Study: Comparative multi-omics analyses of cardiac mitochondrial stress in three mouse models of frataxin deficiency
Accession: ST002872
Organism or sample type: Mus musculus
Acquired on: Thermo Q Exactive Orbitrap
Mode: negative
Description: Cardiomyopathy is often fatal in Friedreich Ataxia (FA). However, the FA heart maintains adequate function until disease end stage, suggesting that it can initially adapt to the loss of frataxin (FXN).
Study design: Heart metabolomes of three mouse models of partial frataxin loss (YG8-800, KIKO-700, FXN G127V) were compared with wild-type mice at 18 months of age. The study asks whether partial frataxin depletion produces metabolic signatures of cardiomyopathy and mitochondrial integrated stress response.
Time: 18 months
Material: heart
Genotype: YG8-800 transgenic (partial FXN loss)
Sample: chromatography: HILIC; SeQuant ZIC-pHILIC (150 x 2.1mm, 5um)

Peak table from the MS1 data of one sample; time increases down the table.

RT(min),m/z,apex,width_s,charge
15.21,119.030,3.1e4,65,-
15.23,360.971,6.6e4,37,-
15.26,304.061,2.1e5,12,-
15.26,323.146,4.9e4,17,-
15.26,145.087,2.4e4,205,-
15.28,205.035,1.5e5,13,-
15.28,157.014,2.7e4,84,-
15.30,114.936,7.8e4,32,-
15.30,175.025,5.8e4,13,-
15.32,154.928,2.6e4,106,-
15.32,145.094,2.5e4,8,-
15.34,169.098,4.4e4,265,-
15.34,385.016,3.2e4,19,-
15.34,119.031,3.1e4,24,-
15.36,227.101,1.9e5,21,1
15.36,265.057,1.6e5,17,-
15.36,347.060,6.1e4,17,-
15.36,203.057,4.6e4,24,-
15.39,138.031,3.4e4,218,-
15.39,243.075,2.9e4,19,-
15.39,230.076,2.5e4,17,-
15.39,185.090,2.4e4,14,-
15.41,422.088,1.7e5,12,1
15.41,313.186,7.2e4,15,-
15.41,319.063,7.2e4,16,-
15.41,309.104,4.5e4,16,-
15.41,241.086,4.5e4,20,-
15.41,180.030,2.9e4,193,-
15.41,146.095,2.5e4,13,-
15.41,154.062,2.4e4,176,-
15.41,444.069,2.1e4,9,-
15.43,230.530,1.4e5,13,2
15.43,462.067,1.0e5,12,1
15.43,127.004,7.5e4,50,-
15.43,484.048,3.3e4,13,-
15.45,163.025,3.2e4,149,-
15.47,178.051,4.0e4,286,-
15.47,190.952,3.4e4,19,-
15.54,150.001,3.5e4,12,-
15.56,464.098,3.2e4,12,-
15.59,119.031,2.8e4,28,-
15.61,154.966,1.3e5,17,-
15.61,372.971,7.8e4,16,-
15.63,312.903,2.2e4,147,-
15.68,150.001,3.6e4,19,-
15.74,117.039,2.1e4,137,-
15.76,232.979,8.0e4,149,-
15.79,173.957,3.8e4,164,-
15.79,231.063,3.8e4,19,-
15.79,174.955,2.6e4,165,-
15.81,271.081,1.2e5,19,-
15.81,293.063,1.1e5,20,-
15.81,209.081,3.2e4,17,-
15.81,313.931,2.6e4,41,-
15.81,485.026,2.2e4,17,-
15.81,419.114,2.1e4,24,-
15.83,235.954,1.5e5,25,-
15.83,240.871,9.7e4,23,-
15.83,337.111,6.4e4,21,-
15.83,369.198,6.0e4,15,-
15.83,174.102,3.8e4,20,-
15.83,277.089,2.9e4,19,-
15.83,113.055,2.2e4,148,-
15.85,131.083,1.9e5,17,-
15.85,238.870,7.1e4,20,-
15.85,237.871,6.7e4,17,-
15.85,242.873,4.4e4,21,-
15.85,239.871,4.2e4,17,-
15.85,375.066,4.0e4,23,-
15.85,177.032,3.7e4,101,-
15.85,347.216,3.3e4,15,-
15.85,195.086,2.9e4,21,-
15.85,162.893,2.7e4,25,-
15.85,178.015,2.4e4,185,-
15.85,156.078,2.3e4,17,-
15.87,208.935,1.5e5,74,-
15.87,236.870,4.1e4,20,-
15.87,119.031,3.2e4,23,-
15.87,209.934,2.1e4,39,-
15.90,210.932,6.2e4,82,-
15.90,234.872,5.7e4,20,-
15.90,154.947,3.4e4,51,-
15.96,119.031,3.0e4,27,-
15.99,170.997,7.1e4,84,-
16.01,579.027,8.2e4,12,1
16.01,289.010,2.9e4,12,-
16.14,119.031,3.2e4,15,-
16.14,112.955,2.2e4,76,-
16.17,252.924,4.1e4,64,-
16.17,407.902,3.3e4,72,-
16.17,187.120,2.1e4,16,-
16.19,232.925,2.8e4,105,-
16.30,406.902,1.5e5,79,-
16.30,272.894,2.5e4,86,-
16.32,408.890,4.6e4,124,-
16.32,430.873,3.7e4,69,-
16.32,254.884,2.4e4,46,-
16.35,196.895,5.2e4,30,-
16.39,250.948,6.6e4,156,-
16.39,171.030,3.1e4,74,-
